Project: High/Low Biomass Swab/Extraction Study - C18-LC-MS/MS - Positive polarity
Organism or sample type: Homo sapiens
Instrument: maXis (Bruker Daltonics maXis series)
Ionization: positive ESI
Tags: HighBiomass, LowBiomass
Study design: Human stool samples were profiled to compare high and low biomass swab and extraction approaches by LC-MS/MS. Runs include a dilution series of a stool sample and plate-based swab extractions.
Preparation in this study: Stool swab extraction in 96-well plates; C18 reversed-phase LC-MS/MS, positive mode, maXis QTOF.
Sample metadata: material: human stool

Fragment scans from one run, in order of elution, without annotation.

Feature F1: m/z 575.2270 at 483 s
m/e,intensity
101.0929,17
117.0936,28
189.0855,15
192.1131,19
206.7586,15
221.8443,20
229.1437,22
233.0729,16
247.2350,18
257.1167,22
260.1478,18
261.1067,99
261.1339,24
265.0805,18
268.1219,21
295.1438,25
315.2269,18
315.3116,17
322.9227,24
334.1041,22
335.1734,17
335.1989,23
337.1065,100
338.1065,24
343.0522,16
353.2424,15
363.2483,14
365.1361,37
366.1385,45
367.1350,17
375.2325,14
404.0652,15
529.3766,16
572.4976,17
573.3399,18
573.4299,82

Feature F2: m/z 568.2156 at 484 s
m/e,intensity
89.0642,20
115.0729,17
128.0701,14
133.0864,17
155.1083,19
166.1280,17
172.0974,17
176.0401,15
180.9167,15
204.0745,14
240.0911,20
246.1297,24
251.0953,21
251.1230,16
252.1308,53
254.1005,41
255.1024,30
255.2298,14
268.1224,15
283.1096,16
312.2514,14
327.2244,17
337.1064,100
337.1534,20
338.1051,35
341.2945,16
347.1929,22
372.3268,19
432.2359,18
433.3154,16
438.2252,18
443.3260,17
453.7981,20
485.3871,23
551.4512,17
552.4454,15

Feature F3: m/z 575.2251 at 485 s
m/e,intensity
89.0638,16
101.0570,13
102.0668,13
117.1015,13
173.1556,16
175.1260,12
177.0175,15
177.1101,13
186.1228,31
190.1150,18
199.1260,13
214.1072,15
236.9316,16
250.9787,14
254.0971,12
261.1149,43
262.1093,15
289.9683,14
299.1538,13
299.1779,16
315.0930,13
316.2198,12
333.1601,12
337.1064,100
338.1083,54
339.1199,14
365.1373,41
366.1341,27
377.1917,12
389.1391,17
396.3693,13
437.2477,12
491.2787,17
515.3228,15
573.3870,18
573.4363,65

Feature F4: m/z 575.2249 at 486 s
m/e,intensity
89.0769,16
113.0663,13
133.0875,13
134.0905,13
155.1009,14
172.1003,13
175.1102,15
177.1072,12
178.1170,12
188.0973,13
192.0553,12
199.1260,16
234.0819,12
235.1020,12
254.1479,20
261.1053,16
262.1464,12
265.1649,13
293.1969,17
296.1833,14
324.0386,16
337.1026,100
338.1016,20
339.1053,12
347.2077,16
353.8558,14
365.1350,24
366.1461,14
380.2833,12
387.2706,12
466.3397,13
526.3166,13
544.3205,12
547.8795,15
573.3404,14
573.4288,30

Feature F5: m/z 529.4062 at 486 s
m/e,intensity
109.1039,15
167.1032,13
174.1670,17
188.0210,18
190.0629,22
202.0064,20
216.0783,20
219.0814,13
229.1499,14
239.2447,14
248.1802,13
251.1237,13
254.1003,16
261.1109,18
288.1936,12
301.1551,22
323.1945,14
337.2735,18
338.1111,15
341.2248,19
381.0475,7
385.3636,7
388.2729,25
389.2372,9
407.3172,14
414.3047,15
445.3125,9
453.8193,12
456.8484,14
456.9802,14
457.2437,12
469.2896,8
500.2075,15
526.3577,9
529.4083,100

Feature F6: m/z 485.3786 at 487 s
m/e,intensity
115.1111,15
127.1514,18
137.1303,13
172.0963,31
174.0829,12
182.0871,15
194.0801,12
198.0975,11
203.0531,12
215.1410,14
226.0453,17
233.0716,19
254.1056,43
254.1382,22
255.1090,14
258.8251,11
261.1043,13
267.1595,15
279.1757,11
300.8065,14
302.1839,15
312.3074,12
313.2744,11
337.1083,14
345.0805,12
351.0859,13
353.0631,14
381.3538,14
414.2194,11
423.2061,13
441.3102,11
449.7199,17
483.1117,11
483.3346,12
483.4614,13
485.3792,100

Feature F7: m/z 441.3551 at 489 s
m/e,intensity
107.9667,16
109.1039,18
159.1180,15
165.9230,18
172.0899,14
179.1800,12
187.1251,20
189.1650,19
196.9911,12
199.8983,13
202.1110,12
212.2378,11
213.0931,14
225.1109,11
239.0960,12
249.1427,17
254.0923,13
267.1987,17
269.1261,14
276.9679,16
283.2300,13
333.3344,15
340.2779,16
365.1457,20
367.8252,21
369.2488,14
375.2828,13
398.1803,14
399.2562,11
399.3237,13
401.3605,15
410.3806,22
437.4681,12
439.2266,15
439.4987,20
441.3547,100

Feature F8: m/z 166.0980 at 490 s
m/e,intensity
80.9492,22
82.0278,13
87.0452,22
103.0575,25
109.0728,23
124.0886,67
125.0875,22
148.0845,21
160.9239,10
166.1009,100

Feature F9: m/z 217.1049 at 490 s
m/e,intensity
111.0816,53
112.9649,29
120.0372,29
135.9294,35
151.0912,48
158.0815,41
159.0078,38
183.0975,28
184.9396,4
194.1441,65
217.1070,100

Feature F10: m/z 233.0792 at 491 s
m/e,intensity
85.0625,11
87.0481,16
97.0776,8
123.0974,14
124.8617,3
162.8743,11
172.0986,31
173.1923,7
175.0340,9
190.1480,11
191.0236,8
192.1248,13
218.8344,3
231.0742,12
233.0788,100

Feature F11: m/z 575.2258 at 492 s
m/e,intensity
156.1973,14
172.0952,14
190.9054,15
211.1156,17
232.1272,17
233.0795,16
236.9991,17
261.1091,52
261.1400,20
262.1082,16
289.2782,16
297.2040,13
337.1066,100
337.2116,14
338.1023,27
347.6526,12
349.7205,12
365.1422,49
366.1435,14
375.1482,16
380.4618,16
399.8207,12
436.3546,19
438.3046,16
489.1705,13
523.3790,13
540.0155,13
553.3427,15
553.6655,22
556.4660,14
560.9734,17
572.0893,19
572.3747,13
573.0217,16
573.3891,22
573.4334,25

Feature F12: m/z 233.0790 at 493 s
m/e,intensity
87.0503,8
138.0259,1
172.0953,19
173.0975,7
174.1066,5
175.0971,6
177.1234,7
185.8870,7
190.0849,3
190.1123,5
192.0636,4
193.1453,5
200.1035,2
203.1214,5
233.0796,100

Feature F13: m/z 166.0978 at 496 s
m/e,intensity
121.9727,12
124.0366,15
124.0878,95
125.0813,30
148.0904,7
150.0859,11
166.1011,100

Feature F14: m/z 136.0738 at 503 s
m/e,intensity
95.0607,46
124.0853,6
136.0766,100

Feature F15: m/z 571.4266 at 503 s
m/e,intensity
89.0587,57
90.0629,32
95.0839,54
111.1171,35
113.1289,36
124.0853,37
133.0855,100
134.0882,34
162.9097,31
168.0761,31
172.1003,30
177.1075,42
185.0287,35
238.0653,33
254.1100,41
257.1328,30
261.1068,37
265.1001,32
267.2743,70
276.1644,31
279.0630,31
285.2882,35
298.1696,51
320.1736,36
337.1059,55
338.1084,80
364.2117,34
365.1373,63
399.2681,31
415.2522,32
437.2818,39
532.3821,33
562.9385,64
565.3837,51
566.3895,32
569.3752,32

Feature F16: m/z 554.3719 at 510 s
m/e,intensity
99.0782,44
117.1038,60
142.9389,92
147.1051,50
153.0748,50
193.0100,43
217.1114,46
219.1728,54
233.0794,50
236.2346,40
240.0760,46
250.2542,59
280.2684,48
284.0842,52
294.1819,55
301.2175,50
314.2645,44
337.1074,92
338.1053,91
385.7778,40
388.2615,41
409.3947,50
410.2198,41
416.0998,39
417.2442,52
417.7367,46
427.2945,39
429.9453,49
511.2902,65
512.2762,76
520.4723,60
532.0340,56
543.8758,52
551.3803,45
551.8882,57
554.3770,100

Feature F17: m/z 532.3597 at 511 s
m/e,intensity
82.9469,20
97.1051,20
166.0968,33
172.1369,38
174.1513,20
175.1287,27
183.2105,18
188.1001,27
199.0560,21
210.1159,34
217.0820,25
218.1232,24
233.1764,24
249.1365,18
254.0940,21
255.1188,19
261.1046,29
266.8479,30
289.1497,22
295.1407,25
299.1678,23
318.7920,25
336.7591,23
338.1030,26
387.1652,27
387.2865,22
455.3286,21
478.3260,20
493.3480,18
529.8806,19
530.3831,28
532.3533,100

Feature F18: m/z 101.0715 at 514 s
m/e,intensity
101.0711,100
101.1082,21

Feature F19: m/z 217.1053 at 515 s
m/e,intensity
79.9096,27
88.0908,3
90.9760,33
109.0769,22
114.0685,36
148.0179,3
188.8452,34
191.1390,21
200.1261,13
204.1088,32
217.1057,100

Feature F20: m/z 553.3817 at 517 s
m/e,intensity
115.1136,8
135.0800,4
142.9370,8
171.1210,4
173.1545,7
174.1014,4
185.1371,6
214.1495,5
279.1561,5
301.7195,4
337.1006,8
340.7817,4
365.1328,4
365.1597,7
369.2643,4
388.2770,5
408.2930,4
417.2440,4
446.8159,5
505.4818,4
511.2869,7
513.2934,5
522.9424,6
531.3094,4
543.3926,4
543.5186,4
550.6237,11
551.3965,8
551.6538,5
553.3818,100

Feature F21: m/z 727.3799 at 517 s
m/e,intensity
181.1709,8
184.8908,6
251.1490,6
259.1198,6
328.0775,7
332.7177,6
336.9342,6
337.1057,100
337.1522,10
338.1070,48
338.9883,7
339.1933,6
339.3361,7
340.3991,8
343.3105,6
345.2398,6
360.2425,6
365.1465,11
388.3175,7
390.3404,6
393.1974,7
393.8126,6
413.2726,7
448.8944,8
455.3795,6
495.2841,6
497.3748,6
622.4158,6
681.4080,7
685.4299,10
686.4413,13
687.4261,7
688.4272,6
724.2016,6
724.5094,6
725.5933,6

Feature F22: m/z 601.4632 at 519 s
m/e,intensity
81.0260,5
125.9392,5
173.1558,5
186.1119,5
189.0473,6
203.1820,5
227.1408,7
229.0535,5
229.1408,7
233.0764,6
258.1443,5
261.1154,10
262.1205,5
272.1941,6
290.1036,6
293.2104,6
302.8307,6
306.1717,5
324.2281,8
330.2415,6
331.0477,5
337.1067,8
337.1492,7
344.8037,5
365.1353,19
367.1552,6
368.0729,6
390.3393,5
394.3451,5
429.2895,7
495.8413,5
512.4156,6
535.2023,5
598.9083,5
599.9294,7
601.4643,100

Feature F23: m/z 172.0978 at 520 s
m/e,intensity
87.0387,42
104.0468,40
111.0563,44
114.0939,44
128.0543,34
129.1342,43
172.0949,100

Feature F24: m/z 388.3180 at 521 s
m/e,intensity
149.0262,38
150.0615,3
172.0938,17
173.1425,23
179.0921,11
186.9347,11
190.1314,14
198.0696,17
200.2553,2
203.1836,20
212.0813,12
254.0939,15
275.7548,2
276.1379,3
277.2160,19
285.1169,12
301.9076,9
324.1888,13
328.2285,15
329.2271,9
342.3199,15
344.1322,12
345.3097,17
351.2165,16
365.0354,12
371.2073,8
378.0339,2
386.2226,14
386.3008,19
388.3217,100

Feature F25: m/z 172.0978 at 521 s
m/e,intensity
87.0488,18
114.0908,36
122.0341,3
172.0950,100

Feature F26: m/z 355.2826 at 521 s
m/e,intensity
97.1011,25
128.1578,26
142.1295,28
150.0518,25
183.2103,31
184.8745,6
187.1413,31
211.1760,17
216.9178,10
217.1082,37
220.9303,24
225.8811,24
235.1355,22
245.1575,40
245.1948,20
254.1098,47
254.2207,42
276.8950,17
283.1797,31
290.9474,17
296.2585,24
309.2932,17
312.1951,28
319.2924,26
331.1888,22
334.9261,8
338.3304,31
351.0078,19
353.2687,28
353.3507,57
355.2809,100

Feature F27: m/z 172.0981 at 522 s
m/e,intensity
155.1058,24
172.0958,100

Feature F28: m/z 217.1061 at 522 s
m/e,intensity
80.9455,30
111.0522,8
111.1150,24
119.1153,4
121.0697,32
158.0839,42
176.0797,34
178.1117,28
191.1087,40
191.1802,13
200.1260,25
201.1117,36
217.1066,100

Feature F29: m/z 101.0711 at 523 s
m/e,intensity
85.0332,23
101.0708,100

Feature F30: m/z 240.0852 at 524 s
m/e,intensity
83.0954,25
88.0497,31
99.1137,22
105.0343,53
115.0687,25
117.0930,19
117.1102,4
118.0977,31
127.0843,24
147.1218,27
158.0814,31
161.0449,17
163.0738,41
164.0792,26
172.0970,100
173.0961,21
179.0789,26
180.0700,30
184.2048,20
195.0926,36
196.0908,30
197.1055,23
200.0248,14
240.0849,36

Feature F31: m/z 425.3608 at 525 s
m/e,intensity
90.9879,4
110.0675,4
113.9072,3
124.0875,3
135.0060,3
152.9984,3
184.0348,4
184.8908,3
189.0365,3
190.9081,3
191.1774,3
208.1419,4
212.0871,3
245.1607,4
258.2275,3
261.1109,3
266.0712,3
271.0964,3
288.1565,3
308.2661,3
311.1212,4
316.1421,4
324.0637,3
340.3366,4
358.0570,3
359.2116,4
364.1965,4
368.2371,3
378.0572,3
379.1791,3
385.3090,3
386.2071,4
409.9417,3
423.4288,9
423.5010,4
425.3604,100

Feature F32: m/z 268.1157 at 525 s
m/e,intensity
81.0672,14
87.0496,17
88.0478,12
97.0991,10
98.9831,21
101.0635,18
101.0830,20
102.0488,6
111.1192,13
113.1361,13
123.1105,11
124.1185,14
126.9005,9
157.2052,14
172.0977,28
178.0188,10
178.2311,14
183.0651,31
186.1124,91
187.1157,13
187.1577,16
189.9944,9
194.0720,10
196.1660,10
210.0912,11
224.2347,11
225.0900,13
227.0900,9
228.1218,14
239.1513,12
249.0893,16
249.1472,19
250.1511,12
251.1489,7
266.2213,15
268.1159,100

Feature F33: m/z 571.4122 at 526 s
m/e,intensity
81.0327,37
115.1126,100
117.0902,52
124.0860,28
164.9191,47
170.2015,24
172.0970,26
173.1543,73
175.1331,39
185.1339,55
190.9081,23
214.1537,46
214.1974,37
225.2213,26
228.8220,25
232.1640,24
243.1727,85
248.7945,23
249.1521,31
252.2718,27
254.1002,39
255.1006,42
261.1123,38
262.2504,41
272.1997,53
298.7482,23
313.1972,30
330.7404,23
337.1061,77
338.1075,53
339.1187,23
365.1422,35
402.1296,23
430.2822,26
445.3377,27
552.4915,52

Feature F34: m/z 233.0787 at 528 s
m/e,intensity
87.0422,8
107.9624,6
112.0747,8
130.0847,9
149.8398,12
171.8237,14
172.0981,40
173.1032,13
173.9070,3
175.1099,11
176.1269,6
190.0901,11
190.9051,12
191.0947,5
191.9035,9
193.0648,10
193.1394,9
215.0942,9
233.0801,100

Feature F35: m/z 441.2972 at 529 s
m/e,intensity
101.0709,12
122.8415,17
129.1011,17
143.1077,10
189.0473,16
196.1185,14
202.0995,16
209.1037,9
213.0030,14
224.0738,10
233.0760,10
241.0871,15
254.1002,15
270.1053,10
273.0639,14
293.2716,11
300.0966,14
307.2928,15
313.9680,12
315.1626,33
331.1562,9
350.3413,16
359.1749,10
361.8741,13
381.2219,13
385.2346,9
392.3773,15
394.3529,20
411.3757,14
425.1389,11
438.5184,12
439.3286,13
439.3710,9
439.4536,13
439.5078,9
441.2996,100

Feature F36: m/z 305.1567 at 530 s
m/e,intensity
87.0395,20
124.0476,29
136.0660,21
164.9052,33
167.1185,29
186.1065,11
188.0563,27
201.8933,17
233.1306,18
234.9037,30
245.2010,24
246.0891,17
249.1362,21
265.1194,25
266.9775,14
269.1389,21
272.2399,20
277.1265,16
284.0468,22
286.1719,20
288.1867,28
288.2103,9
290.1002,19
301.7556,9
301.9248,11
303.1399,23
303.2182,16
305.1563,100

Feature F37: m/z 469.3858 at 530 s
m/e,intensity
135.1122,23
141.9968,33
162.9426,40
163.1457,35
172.1181,58
186.1119,24
190.0573,20
190.8997,22
195.0897,31
197.1724,30
200.8606,19
200.9508,22
209.9470,28
229.0053,24
233.0729,26
236.8549,21
237.0447,23
237.1059,22
253.1123,30
254.0959,44
261.1110,35
261.1493,24
267.1530,30
282.1301,23
286.0374,23
288.2508,26
295.1438,21
337.0944,29
398.8786,27
409.1930,23
410.1789,20
422.2007,20
430.2992,21
467.3719,40
467.5466,20
469.3844,100

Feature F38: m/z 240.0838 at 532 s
m/e,intensity
81.0332,18
105.0377,21
130.0645,12
138.0282,18
144.0368,18
158.0802,32
159.0828,14
163.0772,18
164.0740,13
166.0664,19
170.9363,7
172.0968,100
173.0980,12
177.1074,19
177.9816,13
180.0580,15
180.1126,11
199.1091,15
200.1231,11
221.1550,13
225.1048,13
240.0836,52

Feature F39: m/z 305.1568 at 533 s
m/e,intensity
122.0934,11
123.1193,14
138.9008,9
144.0798,10
177.0968,10
183.8001,1
203.0731,10
211.0923,8
220.0734,7
231.1707,7
235.1538,11
243.1103,8
244.1188,2
244.1592,7
247.1254,11
247.1788,8
249.1332,12
253.0713,6
253.2643,8
262.1495,4
263.1871,6
263.8338,11
267.1563,16
283.9029,14
285.1370,10
287.2560,7
288.1429,2
289.1258,14
303.1512,10
305.1570,100

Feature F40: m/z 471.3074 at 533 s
m/e,intensity
123.9478,11
131.0866,10
139.0248,13
162.1034,15
172.1025,12
172.1250,11
184.8850,10
185.1689,10
191.1770,12
234.0844,11
240.0937,11
241.2226,9
261.1071,11
266.1364,11
268.1186,12
274.1916,9
275.1109,12
284.1771,9
301.2062,11
324.8114,11
336.9151,9
364.2033,10
386.1829,10
397.1566,9
401.4154,11
404.3525,9
413.3291,11
421.9876,9
432.0573,10
452.2272,9
461.4656,9
468.2728,9
469.1724,9
469.3059,11
469.3867,22
471.3111,100
